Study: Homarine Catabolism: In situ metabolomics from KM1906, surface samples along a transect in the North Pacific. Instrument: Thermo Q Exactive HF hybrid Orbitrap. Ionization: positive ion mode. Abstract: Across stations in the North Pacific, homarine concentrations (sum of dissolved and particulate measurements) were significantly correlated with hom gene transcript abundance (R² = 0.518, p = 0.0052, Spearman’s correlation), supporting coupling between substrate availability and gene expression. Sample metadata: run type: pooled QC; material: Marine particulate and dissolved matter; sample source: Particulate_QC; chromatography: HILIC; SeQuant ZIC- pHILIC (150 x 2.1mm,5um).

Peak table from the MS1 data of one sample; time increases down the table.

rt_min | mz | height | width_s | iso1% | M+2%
10.54 | 793.570 | 6.5e4 | 18 | - | -
10.54 | 419.053 | 5.4e4 | 7 | - | -
10.56 | 659.065 | 1.4e5 | 21 | - | -
10.56 | 204.053 | 1.2e5 | 14 | - | -
10.56 | 791.572 | 6.9e4 | 12 | - | -
10.56 | 291.038 | 6.7e4 | 16 | - | -
10.56 | 143.154 | 5.3e4 | 8 | - | -
10.57 | 548.066 | 1.6e5 | 61 | - | -
10.57 | 314.544 | 1.0e5 | 37 | - | -
10.57 | 875.072 | 1.0e5 | 22 | - | -
10.57 | 605.563 | 9.0e4 | 39 | - | -
10.59 | 654.073 | 2.0e5 | 52 | - | -
10.59 | 138.022 | 1.3e5 | 13 | - | -
10.59 | 606.561 | 1.1e5 | 21 | - | -
10.61 | 502.051 | 2.0e5 | 19 | - | -
10.61 | 169.036 | 1.6e5 | 12 | - | -
10.61 | 164.092 | 1.4e5 | 20 | - | -
10.61 | 140.011 | 9.9e4 | 17 | - | -
10.61 | 609.557 | 6.7e4 | 11 | - | -
10.61 | 343.041 | 6.3e4 | 22 | - | -
10.61 | 608.558 | 5.7e4 | 14 | - | -
10.61 | 196.067 | 4.8e4 | 5 | - | -
10.62 | 173.021 | 1.6e5 | 12 | - | -
10.62 | 286.044 | 9.3e4 | 19 | - | -
10.64 | 580.559 | 2.1e5 | 24 | - | -
10.64 | 422.547 | 1.3e5 | 30 | - | -
10.64 | 687.564 | 1.3e5 | 28 | 65 | -
10.64 | 144.066 | 9.8e4 | 12 | - | -
10.64 | 819.739 | 8.0e4 | 11 | - | -
10.64 | 709.572 | 6.8e4 | 9 | - | -
10.64 | 116.071 | 6.2e4 | 11 | - | -
10.64 | 242.051 | 5.6e4 | 14 | - | -
10.64 | 119.090 | 5.5e4 | 6 | - | -
10.64 | 88.113 | 3.6e4 | 7 | - | -
10.65 | 740.567 | 2.1e5 | 33 | - | -
10.65 | 529.553 | 8.2e4 | 38 | - | -
10.65 | 284.048 | 7.9e4 | 10 | - | -
10.67 | 716.562 | 1.9e5 | 29 | - | -
10.67 | 871.077 | 9.9e4 | 50 | - | -
10.67 | 174.087 | 9.5e4 | 16 | - | -
10.67 | 446.552 | 9.1e4 | 9 | - | -
10.67 | 112.062 | 6.8e4 | 10 | - | -
10.67 | 98.061 | 6.8e4 | 11 | - | -
10.67 | 141.113 | 4.3e4 | 14 | - | -
10.68 | 873.075 | 1.7e5 | 16 | - | -
10.68 | 346.038 | 7.7e4 | 30 | - | -
10.68 | 215.088 | 7.7e4 | 9 | - | -
10.68 | 362.555 | 5.3e4 | 23 | - | -
10.70 | 449.049 | 2.1e5 | 58 | - | -
10.70 | 550.562 | 1.4e5 | 27 | - | -
10.70 | 420.051 | 9.6e4 | 14 | - | -
10.70 | 234.041 | 9.0e4 | 56 | - | -
10.70 | 685.566 | 8.7e4 | 25 | - | -
10.70 | 182.067 | 8.6e4 | 11 | - | -
10.70 | 423.546 | 6.8e4 | 24 | - | -
10.72 | 872.076 | 1.8e5 | 11 | - | -
10.72 | 130.086 | 1.7e5 | 14 | - | -
10.72 | 821.070 | 1.3e5 | 34 | - | -
10.72 | 722.052 | 1.0e5 | 37 | - | -
10.72 | 454.042 | 5.0e4 | 11 | - | -
10.73 | 356.118 | 2.1e5 | 14 | - | -
10.73 | 737.571 | 1.5e5 | 17 | - | -
10.73 | 657.068 | 1.4e5 | 18 | - | -
10.73 | 250.128 | 1.3e5 | 16 | - | -
10.73 | 80.050 | 6.4e4 | 9 | - | -
10.75 | 819.073 | 1.8e5 | 12 | - | -
10.75 | 741.565 | 1.8e5 | 32 | - | -
10.75 | 507.045 | 1.2e5 | 26 | - | -
10.75 | 73.035 | 1.1e5 | 44 | - | -
10.75 | 823.066 | 8.9e4 | 34 | - | -
10.75 | 604.565 | 7.5e4 | 16 | - | -
10.75 | 873.576 | 7.0e4 | 5 | - | -
10.75 | 191.103 | 6.0e4 | 19 | - | -
10.75 | 343.042 | 5.7e4 | 8 | - | -
10.75 | 239.139 | 5.2e4 | 6 | - | -
10.76 | 610.056 | 2.1e5 | 37 | - | -
10.76 | 177.095 | 2.1e5 | 10 | - | -
10.76 | 367.547 | 1.9e5 | 61 | - | -
10.76 | 555.555 | 1.9e5 | 13 | - | -
10.76 | 368.546 | 1.1e5 | 35 | - | -
10.76 | 174.113 | 5.7e4 | 7 | - | -
10.76 | 216.095 | 4.9e4 | 14 | - | -
10.76 | 105.091 | 4.8e4 | 13 | - | -
10.78 | 739.568 | 2.1e5 | 25 | - | -
10.78 | 232.044 | 1.5e5 | 62 | - | -
10.78 | 469.560 | 1.4e5 | 13 | - | -
10.78 | 90.061 | 1.0e5 | 11 | - | -
10.78 | 132.102 | 9.8e4 | 18 | - | -
10.78 | 421.049 | 6.8e4 | 7 | - | -
10.78 | 419.052 | 5.9e4 | 8 | - | -
10.78 | 790.575 | 5.8e4 | 8 | - | -
10.80 | 601.069 | 1.5e5 | 69 | - | -
10.80 | 230.047 | 1.5e5 | 53 | - | -
10.80 | 686.565 | 1.0e5 | 24 | - | -
10.80 | 429.138 | 9.2e4 | 10 | - | -
10.81 | 607.560 | 9.8e4 | 31 | - | -
10.81 | 876.070 | 9.1e4 | 18 | - | -
10.83 | 874.073 | 1.4e5 | 22 | - | -
10.83 | 227.276 | 9.2e4 | 35 | - | -
10.83 | 255.152 | 7.1e4 | 10 | - | -
